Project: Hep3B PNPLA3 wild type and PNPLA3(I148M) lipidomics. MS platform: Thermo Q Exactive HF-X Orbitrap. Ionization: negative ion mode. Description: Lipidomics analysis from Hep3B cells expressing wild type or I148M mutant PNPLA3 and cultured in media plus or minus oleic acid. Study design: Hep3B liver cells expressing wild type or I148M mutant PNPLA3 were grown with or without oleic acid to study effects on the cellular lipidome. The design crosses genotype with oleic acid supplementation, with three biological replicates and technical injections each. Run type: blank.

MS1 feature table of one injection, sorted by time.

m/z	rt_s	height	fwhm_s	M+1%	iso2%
215.0922	910	2.3e4	59	-	-
534.8873	910	1.8e4	14	-	-
572.8541	910	1.5e4	11	-	-
498.9173	911	2.2e4	106	-	-
871.6245	911	2.1e4	48	-	-
233.1545	911	1.6e4	10	-	-
672.8608	911	1.4e4	7	-	-
497.4395	911	1.4e4	12	-	-
274.0880	912	2.6e4	67	-	-
760.5863	912	2.2e4	24	-	-
239.9027	912	1.7e4	6	-	-
510.8813	912	1.3e4	6	-	-
214.5117	913	3.3e4	5	-	-
245.9835	913	3.1e4	111	-	-
718.8574	913	2.3e4	8	-	-
424.9114	913	1.7e4	42	-	-
492.8986	913	1.6e4	13	-	-
333.9383	913	1.5e4	21	-	-
311.2230	913	1.5e4	18	-	-
1046.8624	914	1.7e4	11	-	-
294.1795	915	1.8e4	18	-	-
602.8756	915	1.7e4	16	-	-
297.1617	915	1.4e4	32	-	-
312.8884	916	1.8e4	18	-	-
283.1917	916	1.4e4	13	-	-
302.8302	916	2.0e4	50	-	-
800.6124	916	2.0e4	14	-	-
430.0692	916	1.9e4	37	-	-
796.5916	916	1.8e4	32	-	-
326.9048	916	1.8e4	22	-	-
259.9342	916	1.4e4	4	-	-
247.8197	916	1.1e4	6	-	-
1008.9017	917	2.0e4	35	-	-
239.1287	917	1.9e4	22	-	-
322.8867	917	1.6e4	6	-	-
685.5892	917	1.3e4	16	-	-
328.9037	918	2.3e4	10	-	-
298.9573	918	1.3e4	17	-	-
402.9848	919	2.3e4	20	-	-
497.4584	919	2.1e4	20	-	-
328.1280	919	1.8e4	11	-	-
394.8924	919	1.5e4	9	-	-
302.8264	919	1.5e4	7	-	-
317.9652	919	1.4e4	9	-	-
207.9308	920	2.5e4	40	-	-
248.8860	920	1.7e4	22	-	-
530.3101	921	2.1e4	29	-	-
271.2282	921	1.3e4	18	-	-
640.8424	922	1.7e4	48	-	-
499.1570	922	1.6e4	28	-	-
257.1759	922	1.5e4	7	-	-
826.6369	923	2.1e4	28	-	-
540.9053	923	1.8e4	12	-	-
227.9670	923	1.8e4	18	-	-
566.5603	924	1.9e4	7	-	-
336.9418	924	1.9e4	19	-	-
229.1080	924	1.9e4	10	-	-
552.5446	924	1.8e4	6	-	-
525.4899	924	1.8e4	34	-	-
670.8628	924	1.5e4	6	-	-
688.9573	924	1.4e4	7	-	-
224.9990	924	1.0e4	9	-	-
242.4977	926	3.6e4	16	-	-
258.9173	926	2.1e4	11	-	-
462.8800	926	1.9e4	18	-	-
531.4091	926	1.7e4	12	-	-
797.6456	926	2.1e4	4	-	-
796.5916	926	1.8e4	6	-	-
272.8609	926	1.7e4	20	-	-
521.4941	926	1.3e4	5	-	-
371.9011	926	1.3e4	15	-	-
845.5367	927	1.8e4	6	-	-
295.9516	927	1.6e4	23	-	-
333.0956	927	1.2e4	4	-	-
294.1793	928	2.0e4	5	-	-
481.3323	928	1.9e4	17	-	-
521.9129	928	1.4e4	7	-	-
576.8641	929	2.8e4	9	-	-
644.8510	929	2.0e4	32	-	-
231.9249	929	1.5e4	4	-	-
326.9047	929	1.4e4	7	-	-
598.8559	929	1.4e4	18	-	-
236.1052	930	2.2e4	11	-	-
215.0047	931	1.8e4	11	-	-
530.8671	931	1.7e4	18	-	-
243.9533	931	1.3e4	10	-	-
317.9654	931	1.2e4	7	-	-
373.0503	932	1.7e4	21	-	-
215.1378	932	1.5e4	8	-	-
724.8732	933	2.1e4	9	-	-
248.8885	933	2.0e4	78	-	-
426.4039	933	1.8e4	10	-	-
672.8606	933	1.8e4	12	-	-
364.8805	933	1.7e4	25	-	-
760.8442	933	1.7e4	11	-	-
816.6069	934	2.5e4	88	-	-
699.6138	934	2.4e4	13	-	-
566.9045	934	2.3e4	21	-	-
274.0882	934	2.2e4	10	-	-
512.4767	934	2.2e4	9	-	-
277.1445	934	2.0e4	35	-	-
233.1545	934	1.9e4	10	-	-
387.1030	934	1.6e4	11	-	-
269.2124	934	1.3e4	15	-	-
559.4400	934	2.0e4	20	-	-
858.5736	934	1.8e4	9	-	-
607.6034	934	1.5e4	9	-	-
204.9703	934	1.4e4	14	-	-
531.4089	935	2.0e4	11	-	-
242.9059	935	1.6e4	10	-	-
257.9191	935	1.5e4	9	-	-
465.4319	935	1.3e4	9	-	-
230.9860	936	2.1e4	50	-	-
470.9717	936	1.7e4	7	-	-
229.9157	936	1.3e4	6	-	-
482.8768	937	2.1e4	11	-	-
374.9068	937	2.0e4	22	-	-
1008.9019	938	2.4e4	6	-	-
243.1236	938	1.9e4	38	-	-
553.5214	938	1.8e4	9	-	-
824.6268	939	2.7e4	32	-	-
760.5858	939	2.4e4	15	-	-
598.5163	939	2.3e4	29	-	-
228.9634	940	2.5e4	61	-	-
210.9160	940	2.2e4	31	-	-
312.8881	940	1.8e4	10	-	-
212.8813	940	1.5e4	7	-	-
595.5674	940	1.5e4	9	-	-
204.0410	940	1.4e4	29	-	-
857.5716	941	2.8e4	25	-	-
722.5881	941	2.5e4	45	-	-
608.8932	941	2.0e4	24	-	-
716.6172	942	3.0e4	14	-	-
228.9939	942	2.4e4	120	-	-
534.8874	942	2.1e4	5	-	-
829.5417	943	2.0e4	8	-	-
227.9667	943	2.0e4	21	-	-
497.4579	943	1.8e4	7	-	-
572.8544	943	2.1e4	19	-	-
365.8845	943	1.7e4	8	-	-
300.9203	943	1.7e4	8	-	-
311.9347	943	1.4e4	10	-	-
243.1601	944	3.1e4	13	-	-
215.1287	944	2.8e4	25	-	-
691.5566	944	2.3e4	32	-	-
862.5937	945	3.4e4	8	-	-
816.5651	945	3.3e4	97	-	-
711.6499	945	2.7e4	8	-	-
306.9192	945	2.6e4	21	-	-
598.8554	945	2.5e4	10	-	-
493.4629	945	2.3e4	36	-	-
683.6233	945	2.2e4	5	-	-
374.9069	945	1.9e4	5	-	-
602.8748	945	1.5e4	8	-	-
479.4475	945	1.4e4	14	-	-
726.6011	946	2.6e4	5	-	-
761.6043	946	2.5e4	11	-	-
383.3529	946	2.0e4	9	-	-
233.1544	946	1.9e4	7	-	-
845.5344	946	1.8e4	13	-	-
699.6158	946	1.7e4	8	-	-
470.9723	948	2.1e4	5	-	-
758.6511	949	1.8e4	9	-	-
481.3326	950	1.6e4	12	-	-
204.9704	950	1.3e4	6	-	-
241.1080	950	1.2e4	9	-	-
535.5100	951	1.6e4	10	-	-
317.9515	951	1.4e4	7	-	-
796.5916	952	2.1e4	52	-	-
566.5604	952	2.0e4	14	-	-
797.6460	952	2.0e4	11	-	-
272.8609	952	1.7e4	19	-	-
326.9047	952	1.4e4	4	-	-
333.9382	952	1.4e4	18	-	-
228.9633	953	2.2e4	24	-	-
242.9213	953	1.9e4	13	-	-
330.0359	953	1.8e4	6	-	-
396.8909	953	1.8e4	42	-	-
260.0359	953	1.7e4	15	-	-
315.2540	953	2.5e4	46	-	-
504.9371	953	2.4e4	32	-	-
506.9819	954	2.6e4	146	-	-
270.8603	954	1.5e4	4	-	-
498.9172	955	2.3e4	53	-	-
482.8769	955	2.0e4	14	-	-
761.6041	955	1.8e4	7	-	-
404.9298	956	2.0e4	13	-	-
718.8559	956	1.9e4	20	-	-
373.0505	956	1.8e4	6	-	-
483.4698	956	1.8e4	9	-	-
216.9808	956	1.8e4	8	-	-
286.0271	956	1.6e4	8	-	-
374.9068	956	1.6e4	5	-	-
629.4437	958	2.6e4	18	-	-
311.9346	958	1.9e4	4	-	-
332.9890	958	1.7e4	10	-	-
243.1237	958	1.6e4	11	-	-
402.9849	959	2.5e4	32	-	-
294.9824	959	2.2e4	5	-	-
530.8682	959	1.9e4	10	-	-
420.9059	959	1.9e4	7	-	-
424.9113	959	1.7e4	17	-	-
479.4469	959	1.7e4	4	-	-
247.9829	959	1.5e4	9	-	-
398.9123	959	1.3e4	9	-	-
488.8935	960	2.1e4	29	-	-
274.0880	960	2.0e4	24	-	-
235.0848	960	1.5e4	10	-	-
470.9723	961	2.6e4	9	-	-
239.9029	961	2.3e4	16	-	-
250.9811	961	1.7e4	22	-	-
576.8637	962	3.1e4	14	-	-
430.0693	962	2.7e4	34	-	-
717.6114	962	2.3e4	18	-	-
608.8935	962	2.1e4	8	-	-
732.6234	962	2.0e4	11	-	-
295.9518	962	1.9e4	37	-	-
472.9173	962	1.9e4	46	-	-
560.8862	962	1.2e4	5	-	-
229.9370	963	2.9e4	42	-	-
584.5341	963	1.9e4	9	-	-
210.8838	963	1.8e4	6	-	-
204.0412	963	1.6e4	6	-	-
326.9730	963	2.6e4	25	-	-
229.1443	963	2.1e4	9	-	-
858.5750	963	2.0e4	24	-	-
210.9160	963	1.8e4	11	-	-
215.0923	963	1.7e4	11	-	-
227.1285	963	1.3e4	7	-	-
618.8518	964	3.1e4	37	-	-
760.5859	964	2.6e4	40	-	-
233.1545	964	2.1e4	21	-	-
773.6415	964	2.0e4	19	-	-
556.5013	965	2.6e4	37	-	-
394.8923	965	2.2e4	10	-	-
722.5881	965	2.1e4	21	-	-
553.5217	965	2.1e4	5	-	-
846.5990	966	2.3e4	15	-	-
692.8564	967	2.4e4	41	-	-
686.8391	967	1.7e4	7	-	-
857.5727	968	2.8e4	11	-	-
1019.8400	968	2.4e4	25	-	-
285.2072	968	2.3e4	40	-	-
797.6461	968	2.1e4	7	-	-
482.8764	968	1.7e4	10	-	-
741.5697	968	1.7e4	9	-	-
497.4581	968	1.6e4	5	-	-
379.1562	968	1.3e4	13	-	-
871.6246	969	2.3e4	27	-	-
566.9044	969	2.3e4	21	-	-
230.9039	969	2.2e4	17	-	-
204.9701	969	1.6e4	10	-	-
464.9549	969	1.6e4	8	-	-
481.3324	970	2.4e4	16	-	-
248.8867	970	2.2e4	13	-	-
717.6117	970	2.2e4	18	-	-
387.1029	970	2.0e4	10	-	-
507.4781	970	2.0e4	14	-	-
299.2592	970	1.8e4	19	-	-
383.3532	970	1.8e4	7	-	-
733.5652	970	1.7e4	7	-	-
1541.3516	971	3.2e4	4	-	-
313.2385	971	2.7e4	41	-	-
757.6472	971	2.6e4	94	-	-
540.5084	971	2.0e4	12	-	-
540.9059	971	2.0e4	8	-	-
841.6283	972	3.3e4	11	-	-
525.4706	972	2.0e4	17	-	-
587.4726	972	1.9e4	8	-	-
277.1447	972	1.8e4	38	-	-
280.8984	972	3.4e4	29	-	-
761.6040	972	2.3e4	23	-	-
226.9848	972	2.2e4	90	-	-
258.9175	973	2.0e4	5	-	-
534.8871	973	1.8e4	6	-	-
242.9362	973	1.4e4	9	-	-
336.9417	974	2.2e4	29	-	-
250.9810	974	2.1e4	14	-	-
286.0270	974	1.7e4	18	-	-
1030.8766	974	1.7e4	15	-	-
510.8816	974	1.6e4	17	-	-
862.5953	975	2.6e4	5	-	-
499.1567	975	1.5e4	9	-	-
470.9723	976	2.6e4	17	-	-
488.0002	976	1.3e4	6	-	-
249.0322	977	2.6e4	115	-	-
508.8762	978	2.8e4	18	-	-
507.4783	978	2.2e4	8	-	-
257.1759	978	1.9e4	13	-	-
672.8609	978	1.5e4	8	-	-
243.9467	979	2.5e4	78	-	-
595.5681	979	1.4e4	10	-	-
795.6331	980	2.7e4	46	-	-
699.6171	980	2.1e4	26	-	-
248.8904	980	2.0e4	9	-	-
299.2592	980	1.9e4	14	-	-
686.5085	980	1.8e4	6	-	-
500.4392	981	2.3e4	23	-	-
724.5387	981	2.0e4	22	-	-
1075.8847	982	3.1e4	30	61	-
488.8933	982	2.3e4	18	-	-
436.9496	982	2.3e4	75	-	-
373.0498	982	1.6e4	19	-	-
824.6270	982	2.9e4	39	-	-
607.6045	982	2.7e4	16	-	-
365.8841	982	2.2e4	12	-	-
371.9010	982	2.1e4	19	-	-
298.1561	982	1.6e4	6	-	-
294.1795	983	2.5e4	43	-	-
691.5563	983	2.3e4	23	-	-
550.8641	983	2.1e4	29	-	-
229.1079	983	2.0e4	36	-	-
722.5885	984	2.3e4	29	-	-
227.9667	984	2.2e4	34	-	-
317.9653	984	1.6e4	25	-	-
312.8880	984	1.5e4	12	-	-
540.9056	985	2.4e4	20	-	-
829.5993	985	2.2e4	9	-	-
733.5665	985	2.2e4	13	-	-
394.8922	985	1.7e4	6	-	-
686.8400	986	2.1e4	22	-	-
553.5222	986	2.0e4	11	-	-
621.6190	986	1.7e4	12	-	-
242.9215	986	1.5e4	15	-	-
506.9819	987	3.1e4	62	-	-
826.6379	987	2.1e4	11	-	-
241.1080	987	1.9e4	11	-	-
285.2073	987	1.8e4	10	-	-
1000.8306	988	3.4e4	8	-	-
227.1288	988	1.6e4	10	-	-
204.0409	989	2.1e4	8	-	-
272.8608	989	2.0e4	24	-	-
511.4995	989	1.6e4	7	-	-
716.6172	990	3.0e4	51	-	-
442.8942	990	2.2e4	12	-	-
1046.8657	990	2.1e4	7	-	-
599.5291	990	2.0e4	17	-	-
401.0827	990	2.9e4	68	-	-
693.6511	990	1.8e4	8	-	-
233.1545	990	1.6e4	15	-	-
581.1386	990	1.6e4	9	-	-
483.4694	990	1.6e4	17	-	-
604.8722	991	3.4e4	75	-	-
566.9040	991	2.4e4	6	-	-
215.0922	991	2.4e4	8	-	-
340.2034	991	2.2e4	20	-	-
248.8898	992	2.2e4	12	-	-
258.9174	992	2.0e4	6	-	-
492.8991	992	1.9e4	10	-	-
231.9855	992	1.8e4	9	-	-
328.1279	992	1.6e4	10	-	-
598.8541	992	1.5e4	6	-	-
540.5086	993	2.1e4	21	-	-
530.8680	993	1.8e4	12	-	-
217.1121	994	2.8e4	106	-	-
1077.8434	994	2.8e4	9	61	-
608.8926	994	2.3e4	8	-	-
230.9039	994	2.0e4	6	-	-
302.8271	994	1.7e4	7	-	-
578.8690	994	1.6e4	18	-	-
857.5720	995	3.5e4	15	-	-
824.6264	995	2.7e4	17	-	-
465.4312	995	2.2e4	10	-	-
717.6115	995	2.0e4	12	-	-
718.8568	995	2.0e4	27	-	-
485.4203	995	1.8e4	11	-	-
273.0342	995	1.7e4	7	-	-
549.5256	996	2.4e4	12	-	-
1009.8550	996	2.2e4	6	-	-
576.8641	996	2.2e4	14	-	-
412.3879	996	1.5e4	14	-	-
241.1448	996	1.2e4	7	-	-
315.2540	997	2.5e4	33	-	-
695.5039	997	2.5e4	61	-	-
394.8921	997	2.4e4	7	-	-
800.6127	997	2.1e4	10	-	-
587.4719	997	2.1e4	22	-	-
271.2281	997	1.7e4	15	-	-
326.9048	997	1.7e4	7	-	-
299.9795	997	1.5e4	8	-	-
230.9859	998	2.6e4	54	-	-
226.9848	998	2.2e4	12	-	-
396.8908	998	2.1e4	11	-	-
464.9552	998	1.9e4	10	-	-
241.1077	998	1.9e4	5	-	-
470.9722	998	1.8e4	14	-	-
260.9931	998	1.6e4	7	-	-
687.4670	998	2.8e4	19	-	-
507.4785	998	2.3e4	10	-	-
493.4629	998	2.2e4	21	-	-
672.8591	998	2.1e4	13	-	-
257.9189	998	1.2e4	5	-	-
242.4976	999	2.6e4	18	-	-
472.9168	999	2.1e4	12	-	-
462.3226	999	1.9e4	7	-	-
215.0047	999	1.6e4	11	-	-
535.5101	999	1.5e4	5	-	-
243.1601	1002	2.8e4	66	-	-
364.8802	1002	2.7e4	64	-	-
563.4657	1002	2.1e4	16	-	-
